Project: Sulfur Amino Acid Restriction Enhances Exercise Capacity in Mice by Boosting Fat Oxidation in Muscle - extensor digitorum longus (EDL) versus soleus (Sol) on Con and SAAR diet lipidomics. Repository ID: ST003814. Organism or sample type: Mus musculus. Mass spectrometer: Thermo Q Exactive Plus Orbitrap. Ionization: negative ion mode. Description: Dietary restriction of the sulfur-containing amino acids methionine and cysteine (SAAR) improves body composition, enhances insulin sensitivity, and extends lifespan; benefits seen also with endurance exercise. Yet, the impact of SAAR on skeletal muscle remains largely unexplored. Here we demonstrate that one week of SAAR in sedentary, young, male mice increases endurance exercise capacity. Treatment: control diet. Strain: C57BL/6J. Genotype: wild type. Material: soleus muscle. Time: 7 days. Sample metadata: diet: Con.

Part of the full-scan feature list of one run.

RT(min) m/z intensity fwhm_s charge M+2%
6.76 626.267 3.9e5 15 - -
6.76 737.360 3.4e5 61 - -
6.76 499.292 2.9e5 56 - -
6.76 224.166 2.3e5 7 - -
6.76 659.288 2.2e5 11 - -
6.76 869.438 1.8e5 22 - -
6.76 713.317 1.8e5 15 - -
6.76 541.302 1.7e5 32 - -
6.76 575.343 1.6e5 21 - -
6.78 345.148 8.0e5 11 - -
6.78 329.140 6.3e5 10 - -
6.78 224.028 5.1e5 11 - -
6.78 684.310 5.0e5 18 1 -
6.78 357.229 4.8e5 50 - -
6.78 367.213 4.6e5 64 - -
6.78 237.150 3.6e5 63 - -
6.78 517.302 3.6e5 50 - -
6.78 225.025 3.5e5 13 - -
6.78 443.266 3.1e5 63 - -
6.78 573.328 2.8e5 53 - -
6.78 543.318 2.0e5 46 - -
6.78 439.234 2.0e5 31 - -
6.78 645.349 1.9e5 49 - -
6.78 723.345 1.7e5 32 - -
6.78 867.461 1.7e5 28 - -
6.78 319.155 1.7e5 36 - -
6.78 359.151 1.4e5 7 - -
6.80 301.202 9.0e5 21 - -
6.80 311.150 8.8e5 21 1 -
6.80 369.229 5.2e5 52 - -
6.80 349.130 3.5e5 10 - -
6.80 296.223 3.3e5 7 - -
6.80 883.455 2.8e5 29 - -
6.80 347.144 2.6e5 7 - -
6.80 738.400 2.1e5 24 - -
6.80 496.046 1.7e5 20 - -
6.80 331.156 1.7e5 47 - -
6.80 391.213 1.7e5 57 - -
6.80 700.341 1.6e5 17 - -
6.83 229.181 9.6e5 17 - -
